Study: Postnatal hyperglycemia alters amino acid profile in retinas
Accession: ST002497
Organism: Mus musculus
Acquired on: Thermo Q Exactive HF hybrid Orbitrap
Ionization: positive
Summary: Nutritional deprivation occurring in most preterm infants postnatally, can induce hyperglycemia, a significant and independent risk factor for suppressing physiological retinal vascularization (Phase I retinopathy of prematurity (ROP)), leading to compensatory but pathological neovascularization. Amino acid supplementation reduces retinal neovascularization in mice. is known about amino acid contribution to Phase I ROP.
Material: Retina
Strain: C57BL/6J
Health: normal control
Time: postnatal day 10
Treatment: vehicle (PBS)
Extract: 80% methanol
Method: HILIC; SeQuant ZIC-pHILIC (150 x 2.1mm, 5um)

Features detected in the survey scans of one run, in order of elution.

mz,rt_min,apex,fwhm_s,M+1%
759.637,2.57,4.3e4,17,-
403.233,2.57,4.1e4,10,-
284.295,2.60,3.0e5,16,18
550.233,2.60,2.8e5,16,31
336.326,2.60,1.4e5,17,-
328.428,2.60,1.4e5,19,-
355.368,2.60,1.3e5,18,-
399.250,2.60,1.1e5,16,-
616.463,2.60,1.1e5,17,45
362.342,2.60,1.1e5,16,-
718.575,2.60,1.0e5,21,-
430.244,2.60,9.5e4,18,-
451.164,2.60,8.3e4,10,-
342.336,2.60,7.7e4,18,-
468.191,2.60,6.7e4,16,-
813.684,2.60,6.6e4,22,57
364.284,2.60,6.5e4,10,-
348.274,2.60,6.5e4,13,-
285.221,2.60,6.3e4,14,-
327.232,2.60,4.9e4,10,-
248.059,2.60,4.9e4,15,-
383.218,2.60,4.5e4,31,-
766.575,2.60,4.4e4,15,-
223.064,2.63,3.3e5,21,-
356.352,2.63,3.2e5,19,27
326.305,2.63,2.9e5,17,22
294.206,2.63,2.8e5,16,-
332.119,2.63,2.3e5,14,-
310.310,2.63,2.1e5,17,-
352.321,2.63,1.8e5,14,-
348.289,2.63,1.6e5,14,-
558.421,2.63,1.6e5,17,38
466.176,2.63,1.6e5,16,-
299.258,2.63,1.5e5,16,-
340.284,2.63,1.3e5,14,-
472.179,2.63,1.2e5,14,-
325.201,2.63,9.2e4,23,-
386.196,2.63,8.6e4,17,-
316.284,2.63,8.2e4,22,-
484.385,2.63,7.6e4,16,-
